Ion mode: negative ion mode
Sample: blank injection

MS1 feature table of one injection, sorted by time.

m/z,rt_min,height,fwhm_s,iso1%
186.157,17.82,3.6e4,38,-
243.024,17.82,3.1e4,17,-
136.021,17.86,5.4e4,89,-
197.030,17.86,3.9e4,118,-
220.010,17.86,3.6e4,38,-
243.999,17.89,4.4e4,72,-
123.945,17.89,3.8e4,50,-
141.029,17.89,3.5e4,315,-
119.000,17.89,3.4e4,17,-
183.030,17.89,2.8e4,32,-
215.020,17.89,2.3e4,17,-
196.035,17.93,3.2e4,54,-
238.036,17.93,3.1e4,25,-
249.015,17.93,2.9e4,53,-
124.002,17.93,2.9e4,17,-
79.955,17.96,4.1e4,32,-
142.022,17.96,3.7e4,122,-
91.029,17.96,3.6e4,23,-
270.026,17.96,3.4e4,33,-
184.960,17.96,3.1e4,30,-
180.065,17.96,2.9e4,17,-
170.959,17.96,2.6e4,17,-
280.263,18.00,4.4e4,123,-
125.023,18.00,4.1e4,107,-
340.093,18.00,3.6e4,23,-
241.180,18.00,3.4e4,28,-
83.993,18.00,3.4e4,47,-
168.102,18.00,3.3e4,11,-
234.157,18.00,3.1e4,19,-
208.035,18.04,4.9e4,28,-
138.942,18.04,3.7e4,61,-
184.060,18.04,3.6e4,34,-
71.012,18.04,3.4e4,8,-
115.002,18.04,3.3e4,49,-
222.028,18.04,3.2e4,32,-
214.061,18.04,3.0e4,11,-
87.027,18.04,2.9e4,13,-
117.029,18.04,2.3e4,17,-
107.035,18.07,7.8e4,38,-
136.050,18.07,7.5e4,30,-
277.183,18.07,5.2e4,55,-
149.987,18.07,5.0e4,49,-
124.002,18.07,4.0e4,17,-
316.042,18.07,3.0e4,40,-
160.510,18.07,2.8e4,19,-
279.026,18.07,2.8e4,24,-
166.060,18.07,2.2e4,17,-
150.000,18.14,8.3e4,101,-
227.031,18.14,4.9e4,25,-
167.992,18.14,4.8e4,38,-
224.929,18.14,4.6e4,118,-
142.086,18.14,4.5e4,19,-
205.007,18.14,3.7e4,38,-
179.009,18.14,3.0e4,26,-
124.993,18.21,5.1e4,47,-
200.956,18.21,4.6e4,160,-
111.007,18.21,4.5e4,99,-
90.026,18.21,4.0e4,243,-
104.999,18.21,3.9e4,188,-
349.040,18.21,3.9e4,65,-
242.175,18.21,3.5e4,32,-
123.007,18.21,3.2e4,36,-
116.042,18.21,2.5e4,13,-
154.049,18.25,3.9e4,107,-
172.096,18.25,3.2e4,21,-
130.058,18.25,2.4e4,17,-
167.008,18.28,5.0e4,61,-
208.015,18.28,4.2e4,44,-
183.138,18.28,3.7e4,208,-
274.021,18.28,3.3e4,25,-
384.058,18.28,3.1e4,13,-
243.024,18.28,2.5e4,30,-
297.152,18.32,3.6e4,116,-
149.023,18.32,3.3e4,36,-
129.018,18.32,3.1e4,21,-
150.054,18.32,2.8e4,28,-
321.046,18.36,3.1e4,28,-
234.944,18.36,2.8e4,17,-
340.094,18.36,2.7e4,25,-
141.054,18.39,3.7e4,70,-
237.090,18.39,3.5e4,47,-
294.178,18.39,2.8e4,32,-
133.051,18.42,4.3e4,40,-
152.993,18.42,3.6e4,53,-
111.044,18.42,2.7e4,19,-
71.012,18.46,3.5e4,15,-
354.877,18.49,6.5e4,50,-
88.987,18.49,3.8e4,76,-
251.024,18.49,3.8e4,78,-
214.061,18.49,3.8e4,82,-
110.006,18.49,3.1e4,55,-
272.031,18.49,2.8e4,51,-
215.020,18.49,2.8e4,10,-
100.987,18.49,2.3e4,8,-
261.016,18.49,2.0e4,15,-
150.001,18.53,4.5e4,25,-
144.029,18.53,3.8e4,86,-
112.022,18.53,3.1e4,48,-
152.045,18.57,4.2e4,23,-
297.242,18.57,3.2e4,19,-
